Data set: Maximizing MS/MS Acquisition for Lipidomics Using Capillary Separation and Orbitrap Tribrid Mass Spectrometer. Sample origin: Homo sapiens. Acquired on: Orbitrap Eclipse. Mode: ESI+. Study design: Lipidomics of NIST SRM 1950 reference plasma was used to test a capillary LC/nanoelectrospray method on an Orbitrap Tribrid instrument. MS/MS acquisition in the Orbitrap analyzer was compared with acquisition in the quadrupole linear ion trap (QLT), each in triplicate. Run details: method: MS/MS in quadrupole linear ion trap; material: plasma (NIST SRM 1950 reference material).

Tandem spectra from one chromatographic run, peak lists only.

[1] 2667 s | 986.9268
102.1251 999; 161.0941 240; 171.0800 267; 177.1621 341; 185.1440 312; 186.9890 437; 299.3450 295; 338.2190 656; 340.3340 222; 362.8100 294; 382.6590 206; 428.8070 308; 443.4930 276; 464.2200 320; 470.0550 203; 508.9750 255; 517.7950 214; 555.3650 250; 601.2570 308; 615.8310 320; 635.6590 202; 786.5860 227; 801.9770 320; 832.2610 476; 844.9730 212; 893.7040 298; 896.6650 273; 971.3290 274

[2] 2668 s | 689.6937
80.9820 107; 101.9980 104; 123.0950 85; 135.0441 78; 147.0760 95; 160.9361 62; 162.1641 67; 176.9761 103; 184.0770 999; 243.1630 73; 369.2191 315; 370.1870 94; 383.2941 78; 384.7940 89; 412.1030 95; 414.4030 74; 417.6600 60; 426.6750 131; 443.0100 90; 484.2660 134; 510.7310 178; 525.8741 106; 548.0211 169; 550.8820 59; 552.9370 186; 587.3240 74; 644.9620 71; 672.1100 73

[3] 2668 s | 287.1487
54.9550 366; 57.0260 484; 62.9421 256; 67.0050 264; 69.0051 999; 81.0720 630; 83.0220 356; 85.0880 192; 97.1110 213; 98.9940 563; 107.1200 310; 108.9560 462; 111.0870 793; 121.0390 600; 123.0830 671; 125.0100 371; 133.1160 395; 135.1010 779; 145.0451 185; 147.0920 470; 161.0450 845; 163.1381 334; 175.1190 578; 191.0270 343; 213.2140 246; 224.9190 201; 229.2321 159; 269.2521 297

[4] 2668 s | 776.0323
358.8221 142; 401.9420 152; 402.9771 173; 428.7040 450; 443.8230 499; 465.2891 151; 468.8130 162; 469.7391 188; 470.8270 548; 481.7191 160; 485.8880 366; 501.5560 141; 501.9601 198; 511.8350 350; 512.9321 999; 516.7510 753; 523.7670 142; 527.8300 249; 528.7731 240; 544.9081 981; 555.0350 196; 565.9210 232; 580.3021 189; 580.7581 285; 581.0781 319; 648.0831 185; 717.6710 322; 718.0150 882

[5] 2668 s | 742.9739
184.0670 999; 245.1280 120; 356.7660 182; 398.9510 371; 399.9310 176; 411.6880 319; 426.6540 121; 427.0250 247; 452.8120 147; 453.6681 501; 454.1051 120; 467.8761 195; 468.9000 582; 482.8960 256; 495.7151 657; 510.8850 996; 511.7230 145; 524.7141 307; 537.7780 629; 538.0950 412; 538.3980 189; 554.1350 136; 577.7910 133; 579.4550 145; 619.4451 224; 619.9500 906; 701.0630 123; 707.8530 189

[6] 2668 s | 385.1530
73.1030 296; 73.9980 167; 74.9350 100; 90.9991 292; 99.1031 93; 99.9840 77; 148.9951 427; 150.9890 210; 167.0480 345; 169.1401 164; 221.1660 284; 222.0780 128; 223.1310 593; 225.0090 779; 226.0790 366; 227.0701 999; 229.1100 202; 239.0380 459; 240.0970 244; 241.0090 676; 280.9670 216; 297.1130 185; 298.0520 160; 299.0641 211; 300.9840 599; 331.2201 95; 359.0220 134; 370.0311 77

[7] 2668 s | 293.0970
56.9200 97; 58.9840 93; 68.9180 35; 71.0711 40; 81.0340 33; 83.0020 37; 95.0341 34; 101.0900 642; 107.0051 28; 121.0941 47; 122.9721 999; 135.1180 36; 137.1190 50; 145.0611 29; 148.8961 176; 162.9270 54; 165.0820 39; 175.0870 33; 176.9041 32; 181.0380 59; 190.9341 35; 192.9911 32; 196.9570 178; 209.0851 31; 233.0850 115; 236.9510 40; 246.9251 50; 257.1381 43

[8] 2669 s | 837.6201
86.1050 83; 95.0570 32; 104.0841 18; 146.9811 40; 184.0710 999; 185.0020 93; 186.0660 36; 416.0941 22; 444.0110 18; 537.4520 31; 538.4170 44; 538.9890 27; 550.5330 37; 551.4060 19; 563.4540 21; 564.3311 25; 564.6660 47; 566.6050 18; 571.4301 27; 577.2571 20; 577.7230 34; 578.4990 52; 654.6150 251; 678.1120 23; 717.7360 27; 777.8040 22; 778.5870 172; 778.9980 29

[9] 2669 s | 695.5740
123.9430 97; 149.0410 98; 248.1720 116; 327.2130 421; 357.8771 176; 373.0970 120; 386.0070 279; 399.8451 136; 400.8430 123; 401.4571 113; 426.7851 135; 427.7531 285; 441.6770 92; 442.5370 104; 456.9330 140; 469.1780 222; 469.6960 227; 511.7320 425; 512.1290 589; 524.8561 99; 526.0211 111; 526.9001 421; 527.2430 132; 553.0751 88; 553.9960 999; 586.0340 487; 610.8831 118; 653.3521 92

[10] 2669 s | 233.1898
55.0280 236; 56.9350 999; 58.9850 233; 67.0490 173; 69.0790 324; 79.0421 182; 80.9810 355; 83.0060 203; 93.0900 318; 95.1171 402; 104.9731 362; 107.0570 367; 121.1310 487; 123.0190 170; 131.0390 230; 135.0160 424; 144.9570 255; 146.8721 157; 149.1100 357; 159.0711 359; 163.0520 382; 172.9960 245; 176.9560 679; 178.0070 196; 187.1970 350; 190.9880 521; 205.0790 179; 215.1510 565

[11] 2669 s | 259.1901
55.0020 219; 56.9931 478; 68.9990 318; 70.9690 331; 81.0410 362; 93.1230 220; 95.1100 501; 97.1000 208; 99.0860 265; 101.1120 476; 109.1301 222; 111.0201 591; 119.0680 313; 122.9540 999; 128.9880 269; 133.0520 497; 135.0840 330; 147.0060 757; 159.1790 220; 160.9460 276; 171.0251 217; 175.1581 312; 189.1970 214; 199.1280 253; 203.0961 354; 213.1660 222; 217.0161 517; 241.1720 225

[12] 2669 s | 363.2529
56.9260 461; 68.9201 25; 71.0211 65; 85.0910 33; 89.0030 66; 95.0210 72; 97.0610 27; 99.0470 39; 109.1350 33; 111.0600 29; 123.0830 69; 140.1590 32; 149.0060 999; 173.1830 26; 184.1310 24; 195.0250 39; 202.2410 54; 219.2120 25; 228.9441 29; 251.0170 177; 260.9261 28; 285.1960 32; 293.2830 30; 303.2211 71; 313.1271 37; 318.0100 28; 345.0681 55; 345.8071 29
